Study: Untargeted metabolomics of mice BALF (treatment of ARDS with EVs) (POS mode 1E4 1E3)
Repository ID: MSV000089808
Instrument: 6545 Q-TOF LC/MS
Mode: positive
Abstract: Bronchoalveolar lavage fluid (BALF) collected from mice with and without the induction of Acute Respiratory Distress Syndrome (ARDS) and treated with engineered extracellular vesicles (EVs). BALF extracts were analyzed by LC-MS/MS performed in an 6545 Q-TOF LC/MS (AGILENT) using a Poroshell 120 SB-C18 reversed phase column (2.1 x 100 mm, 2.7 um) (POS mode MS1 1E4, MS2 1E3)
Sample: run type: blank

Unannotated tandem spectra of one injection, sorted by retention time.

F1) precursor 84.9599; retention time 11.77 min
strong (>30%): 84.959
medium (5-30%): 52.527 56.964
weak (<5%): 56.999

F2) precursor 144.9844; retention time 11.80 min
strong (>30%): 84.960 98.985 106.964 116.958
medium (5-30%): 86.937 101.983 109.020 113.022 126.968 127.004 127.039 129.979
weak (<5%): 84.880 84.998

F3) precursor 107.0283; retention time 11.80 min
strong (>30%): 74.931 77.018 107.028
medium (5-30%): 89.016 97.956
weak (<5%): 74.964 77.052

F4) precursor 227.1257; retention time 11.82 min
strong (>30%): 227.125
medium (5-30%): 180.947 194.936 194.965 208.990
weak (<5%): 98.973 180.901 192.123 199.132

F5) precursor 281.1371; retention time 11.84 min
strong (>30%): 281.136
medium (5-30%): 84.959 248.925 248.966 249.111 249.958
weak (<5%): 126.100 200.979 207.912 216.860 216.964 220.932 230.886 230.954 240.043 247.167 248.987 249.177 249.824 262.976 263.017 263.056

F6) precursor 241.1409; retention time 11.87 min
strong (>30%): 84.957 99.003 107.046 160.898 164.944 176.935 176.950 186.906 190.934 190.981 190.999 195.068 209.110 222.999 241.139
medium (5-30%): 81.072 123.101 152.113 153.021 163.109 191.145 223.127

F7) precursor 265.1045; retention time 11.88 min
strong (>30%): 83.086 84.960 177.105 215.944 216.928 247.070 265.103
medium (5-30%): 83.115 156.888 170.998 177.125 178.965 198.907 200.934 203.139 214.934 219.991 232.956 258.120
weak (<5%): 85.010 214.989

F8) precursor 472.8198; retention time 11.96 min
strong (>30%): 472.819
weak (<5%): 73.063 100.110 246.152 359.234 359.735 372.722 463.318 463.814

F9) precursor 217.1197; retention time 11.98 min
strong (>30%): 97.063 109.061 120.953
medium (5-30%): 101.040 106.953 109.093 152.981 166.995 169.009 196.970 198.929 199.101

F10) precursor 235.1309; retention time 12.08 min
strong (>30%): 235.130
medium (5-30%): 57.068 130.978 170.936 189.045 191.039 202.943 202.963 203.059 209.918 216.942 218.023
weak (<5%): 129.017 131.009 170.950 188.121 188.836 202.985

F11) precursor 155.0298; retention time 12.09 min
strong (>30%): 92.992 95.009
medium (5-30%): 64.996 76.998 90.904 90.980 91.955 99.948 106.953 113.020 123.002 124.964
weak (<5%): 58.952 74.999 78.983 79.051 122.927 136.930 142.982

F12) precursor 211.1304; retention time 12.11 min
strong (>30%): 70.981 80.948 84.960 131.008 133.984 134.981 139.074 148.950 161.020 211.130
medium (5-30%): 102.998 111.023 117.031 124.043 133.098 134.006 160.970 166.158 169.041 176.015 178.958 192.988

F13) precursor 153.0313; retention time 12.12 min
strong (>30%): 88.911 88.953 91.034 93.013 102.995 121.001 135.018
medium (5-30%): 58.960 77.017 79.051 83.047 84.958 89.017 90.992 93.032 102.940 104.958 105.009 109.015 120.955 120.986 144.081

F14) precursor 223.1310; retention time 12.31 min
strong (>30%): 84.958 165.127 172.936 190.846 192.914 195.926
medium (5-30%): 71.050 133.046 136.073 162.899 162.917 187.151 190.939 201.131 206.892
weak (<5%): 187.164 206.919

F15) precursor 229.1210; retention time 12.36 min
strong (>30%): 88.952 150.971 162.976 167.143 178.975 184.922 211.000 214.027 229.120
medium (5-30%): 182.977 192.990
weak (<5%): 89.003 214.098

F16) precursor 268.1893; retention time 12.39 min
strong (>30%): 236.162
medium (5-30%): 84.960 125.062 144.913 172.940 186.826 193.040 201.020 206.909 208.893 217.940 222.911 268.188
weak (<5%): 56.056 147.075 199.960 250.209

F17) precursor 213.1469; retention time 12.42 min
strong (>30%): 57.068 84.961 213.147
medium (5-30%): 83.022 83.082 97.063 99.044 109.063 110.068 125.132 133.004 134.940 136.903 137.090 144.925 163.015 165.015 171.030 177.033 180.916 184.920 195.004

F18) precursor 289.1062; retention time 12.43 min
strong (>30%): 57.068 84.957 95.085 126.060 137.068 145.016 175.113 180.910 192.933 198.933 224.915 225.891 225.954 243.170 257.111 268.923 270.946 289.103
medium (5-30%): 81.070 206.952 220.941 229.115

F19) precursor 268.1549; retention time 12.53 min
strong (>30%): 84.958 136.930 149.025 192.938 209.869 217.934 217.968 232.949 236.163 237.089
medium (5-30%): 83.115 215.945 218.001 218.242 219.136 221.987 236.268

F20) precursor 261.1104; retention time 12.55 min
strong (>30%): 60.044 217.054 261.110
medium (5-30%): 113.030 116.999 118.995 122.939 144.993 147.024 148.925 160.988 179.146 196.965 210.950 210.977 210.996 229.942 233.091 233.135 243.066
weak (<5%): 196.999 217.791

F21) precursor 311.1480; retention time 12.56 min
strong (>30%): 217.053 261.046 311.146
medium (5-30%): 84.960 85.065 88.976 125.091 136.930 147.015 149.020 151.144 161.095 194.154 197.138 207.064 217.068 221.049 232.950 246.886 246.967 260.981 261.876

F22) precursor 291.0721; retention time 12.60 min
strong (>30%): 216.998
medium (5-30%): 55.017 84.959 96.937 100.930 173.007 194.890 195.069 196.106 200.968 213.058 217.161 219.050 227.042 231.913 240.923 240.936 241.886 242.247 247.083 259.086 260.859

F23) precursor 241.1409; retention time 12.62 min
strong (>30%): 152.970 159.067 166.942 190.906 209.060 209.112 223.147 241.138
medium (5-30%): 84.960 107.084 150.956 152.993 159.089 188.908 190.964 194.085 195.053
weak (<5%): 190.938

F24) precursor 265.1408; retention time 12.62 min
strong (>30%): 80.946 122.928 134.939 175.008 200.941 203.928 204.894 211.928 215.947 228.952
medium (5-30%): 84.956 88.974 116.982 163.045 203.861 215.905 233.029

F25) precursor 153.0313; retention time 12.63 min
strong (>30%): 88.951 120.979 121.008 153.031
medium (5-30%): 109.052 120.956 122.968 135.018 138.968
weak (<5%): 84.959 96.892 121.040 135.001

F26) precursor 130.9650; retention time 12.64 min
strong (>30%): 84.959 130.963
medium (5-30%): 86.972 98.987 99.011 102.930 114.971
weak (<5%): 54.947 70.978 98.928 103.014

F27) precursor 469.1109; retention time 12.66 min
strong (>30%): 452.182 469.109
medium (5-30%): 177.111 217.156 230.967 237.074 241.177 280.333 334.979 357.197 376.192 394.908 400.793 401.455 409.214 411.225 413.257 423.171 425.244 436.197 450.768 451.172

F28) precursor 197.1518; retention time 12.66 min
strong (>30%): 99.041 197.151
medium (5-30%): 55.053 86.953 88.968 102.972 124.964 132.904 147.039 149.021 164.941
weak (<5%): 55.067 69.067 99.094 109.029

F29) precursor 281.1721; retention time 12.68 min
strong (>30%): 84.959 163.109 169.943 175.863 198.931 200.946 207.096 216.941 217.116 230.956 232.908 263.123 281.171
medium (5-30%): 97.104 145.045 147.076 173.918 188.991 203.142 212.941 221.111 263.162

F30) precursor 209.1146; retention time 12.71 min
strong (>30%): 84.960 102.932 112.992 138.962 170.936 177.029 177.049 179.911 198.954
medium (5-30%): 57.032 102.013 138.091 144.991 153.946 160.975 172.935 176.062 177.918 188.908 190.949 192.888
weak (<5%): 84.998

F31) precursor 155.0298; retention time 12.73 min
strong (>30%): 122.929 123.004 155.030
medium (5-30%): 90.979 97.063 99.078 127.009
weak (<5%): 55.054 59.049 95.009 95.085 109.103 119.083 123.113

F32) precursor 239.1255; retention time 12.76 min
strong (>30%): 59.048 71.049 84.961 105.034 113.098 125.972 145.029 160.965 163.077 188.976 206.916 239.125
medium (5-30%): 91.029 117.089 123.043 160.936 165.053 174.971 188.909 195.083 197.874 218.937

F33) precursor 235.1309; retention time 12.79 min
strong (>30%): 235.129
medium (5-30%): 58.062 170.994 175.104 198.989 199.047 200.136 202.876 202.953 203.058 216.941 217.156 218.973
weak (<5%): 161.090 183.117 203.019 203.971 210.032 216.976 218.144 219.044 219.083

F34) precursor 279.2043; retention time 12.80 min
strong (>30%): 279.204
medium (5-30%): 214.916 246.902 246.942 246.985 247.012
weak (<5%): 215.060 221.147 222.986 231.867 233.996 234.979 245.898 246.863 247.043 247.087 247.971 260.948 260.969 261.023 261.940 262.022

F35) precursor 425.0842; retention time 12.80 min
strong (>30%): 219.137 225.124 237.073 259.015 295.167 328.898 337.015 407.047 410.332
medium (5-30%): 193.246 238.149 281.154 337.193 351.176 381.046 381.066 384.459
weak (<5%): 225.153

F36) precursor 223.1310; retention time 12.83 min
strong (>30%): 84.958 121.097 131.051 149.022 156.934 174.950 176.991 191.069 223.131
medium (5-30%): 65.036 126.943 131.074 133.066 158.976 158.988 159.093 160.967 174.988 176.962 177.049 190.964 191.101

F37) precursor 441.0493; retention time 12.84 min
strong (>30%): 211.094 397.023
medium (5-30%): 85.062 89.061 138.979 151.071 179.123 204.889 204.984 245.138 253.097 298.095 300.879 309.009 315.149 319.098 347.803 377.015 386.841 395.191 409.131 422.419

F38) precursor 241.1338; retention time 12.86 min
strong (>30%): 84.956 131.946 147.117 149.095 162.973 166.888 175.905 177.142 178.088 180.918 185.078 188.942 190.919 198.894 209.059 209.114 222.921
medium (5-30%): 57.929 138.868 152.909 164.955 188.898

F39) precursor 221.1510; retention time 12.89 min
strong (>30%): 74.931 84.960 156.963 170.954 179.114 221.152
medium (5-30%): 62.981 69.067 81.033 90.978 99.973 101.023 121.063 128.008 144.914 144.929 144.972 152.978 155.186 156.994 171.959 188.914

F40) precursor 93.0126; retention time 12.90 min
strong (>30%): 93.013
medium (5-30%): 60.951 60.984 61.028 75.003 84.960

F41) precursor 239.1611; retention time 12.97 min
strong (>30%): 239.162
medium (5-30%): 83.088 84.959 87.043 103.039 105.030 123.081 149.028 157.062 158.967 169.014 188.937 188.967 189.012 189.037 190.047 194.907 206.879 206.951 210.967
weak (<5%): 160.936 221.116

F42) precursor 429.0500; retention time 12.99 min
strong (>30%): 397.023 429.054
medium (5-30%): 213.135 281.041 309.007 364.887 381.337 391.024 397.410 397.474 410.816 411.022 411.190 415.029
weak (<5%): 254.847 358.800 396.349 396.837 396.911 397.091 397.272 397.965

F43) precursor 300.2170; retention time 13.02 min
strong (>30%): 98.065 161.135 179.077 194.953 201.990 218.937 222.934 227.085 232.923 236.901 256.140 258.095 281.933 300.213
medium (5-30%): 133.911 135.110 145.100 190.166 244.921 250.974 258.111 264.130

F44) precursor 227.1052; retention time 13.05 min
strong (>30%): 84.959 88.952 90.978 109.100 135.114 168.151 194.933 195.002 199.893 227.106
medium (5-30%): 74.930 123.079 144.958 151.110 161.926 162.907 183.048 188.936 209.116
weak (<5%): 85.001 109.138 172.119

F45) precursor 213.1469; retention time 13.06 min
strong (>30%): 84.960 163.019 177.042 213.146
medium (5-30%): 82.941 83.035 93.068 95.085 113.033 116.976 126.089 139.107 149.000 150.963 153.003 153.015 198.879 211.065
weak (<5%): 148.959 152.183 152.969 183.017

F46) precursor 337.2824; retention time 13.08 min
strong (>30%): 180.136
medium (5-30%): 58.961 84.960 91.056 125.092 137.021 149.055 158.152 165.139 181.136 241.903 259.946 271.919 273.964 277.141 296.854 304.914 305.174 306.203 309.108
weak (<5%): 210.148 255.087

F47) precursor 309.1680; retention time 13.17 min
strong (>30%): 309.167
medium (5-30%): 276.851 277.125 277.918
weak (<5%): 181.105 228.888 244.852 244.918 245.006 246.960 258.897 258.919 270.909 276.871 276.953 277.965 277.996 289.152 290.903 291.045 291.150 291.195

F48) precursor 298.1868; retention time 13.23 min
strong (>30%): 266.159
medium (5-30%): 95.091 141.995 145.985 155.997 174.115 192.909 208.949 220.992 234.937 234.985 248.151 248.954 280.098
weak (<5%): 57.068 88.977 224.071 225.033 230.162 243.930 252.159 252.982

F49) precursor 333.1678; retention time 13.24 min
strong (>30%): 333.168
medium (5-30%): 110.999 153.056 163.041 170.014 172.021 190.055 191.969 200.029 227.986 238.926 256.997 266.858 269.159 283.141 289.072 297.153 301.109 313.155 315.158 315.673
weak (<5%): 169.104

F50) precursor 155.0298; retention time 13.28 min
strong (>30%): 123.003 155.029
medium (5-30%): 95.008 122.930
weak (<5%): 139.041

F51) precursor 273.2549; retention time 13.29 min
strong (>30%): 61.009 109.099 126.969 143.015 175.150 196.142 209.110 210.940 222.949 226.943 240.989
medium (5-30%): 91.055 136.037 228.189 241.038 241.064

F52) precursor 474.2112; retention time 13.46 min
strong (>30%): 474.216
medium (5-30%): 457.185
weak (<5%): 77.036 88.108 105.073 219.096 249.034 337.116 385.911 387.073 410.864 411.034 425.043 426.028 442.166 442.918 456.232 456.875 456.900 457.323 458.820 459.214

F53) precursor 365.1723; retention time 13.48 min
strong (>30%): 365.172
medium (5-30%): 193.069
weak (<5%): 123.081 179.063 244.095 264.980 281.021 300.912 301.080 311.383 312.225 331.153 332.223 332.939 332.968 333.033 333.240 346.828 346.959 347.124 347.876 348.977

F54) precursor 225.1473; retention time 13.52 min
strong (>30%): 225.147
medium (5-30%): 193.049
weak (<5%): 128.001 137.008 169.084 178.988 192.906 192.943 192.971 193.013 207.049 207.141

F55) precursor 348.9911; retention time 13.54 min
strong (>30%): 60.083 110.105 116.067 130.157 135.079 139.015 161.093 272.980 348.991
medium (5-30%): 133.098 153.051 170.944 209.079 234.948 243.174 244.999 289.120 292.933 306.195 313.116 317.890 331.184

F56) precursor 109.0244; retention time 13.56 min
strong (>30%): 76.927 109.024
medium (5-30%): 76.994 79.014 84.957 102.010 107.005
weak (<5%): 55.051 101.011 102.035 107.020

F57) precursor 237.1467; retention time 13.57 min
strong (>30%): 237.146
weak (<5%): 83.011 177.124 187.005 190.938 204.886 204.960 204.990 205.017 219.122 228.116

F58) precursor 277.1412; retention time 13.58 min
strong (>30%): 277.141
medium (5-30%): 244.973 255.079
weak (<5%): 60.079 84.959 213.078 217.141 233.144 244.845 244.929 244.947 245.048 245.222 245.934 249.965 256.964 258.869 259.030 259.178 260.117 260.195

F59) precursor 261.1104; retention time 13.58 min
strong (>30%): 104.959 130.982 208.921 211.001 211.058 215.058 230.907 242.936 261.113
medium (5-30%): 95.084 112.989 115.022 182.997 187.009 192.940 201.129 217.088 222.956 229.036 229.065 242.988 245.084

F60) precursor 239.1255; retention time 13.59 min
strong (>30%): 84.960 86.972 107.081 148.957 154.117 174.931 203.089 206.956 239.126
medium (5-30%): 85.024 95.084 105.140 137.060 183.098 203.029 206.975 207.854 209.060 221.096
weak (<5%): 59.048 107.113 154.170

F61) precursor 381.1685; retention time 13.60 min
strong (>30%): 381.169
medium (5-30%): 85.028 97.064 123.079 135.001 157.046 163.149 195.953 206.885 213.861 233.881 269.115 277.934 285.129 293.133 299.236 319.222 319.967 335.215 348.978 349.155 363.215

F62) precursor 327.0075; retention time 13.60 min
strong (>30%): 98.984
medium (5-30%): 174.993 281.018 309.192
weak (<5%): 57.033 175.145 209.059 225.046 231.102 245.035 248.882 251.090 251.150 252.176 258.950 260.878 265.169 267.189 272.112 276.960 295.116 295.155

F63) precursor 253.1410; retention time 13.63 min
strong (>30%): 57.069 101.117 139.108 164.947 166.965 188.915 207.975 216.937 220.921
medium (5-30%): 111.077 165.066 174.952 179.090 202.954 206.121 208.015
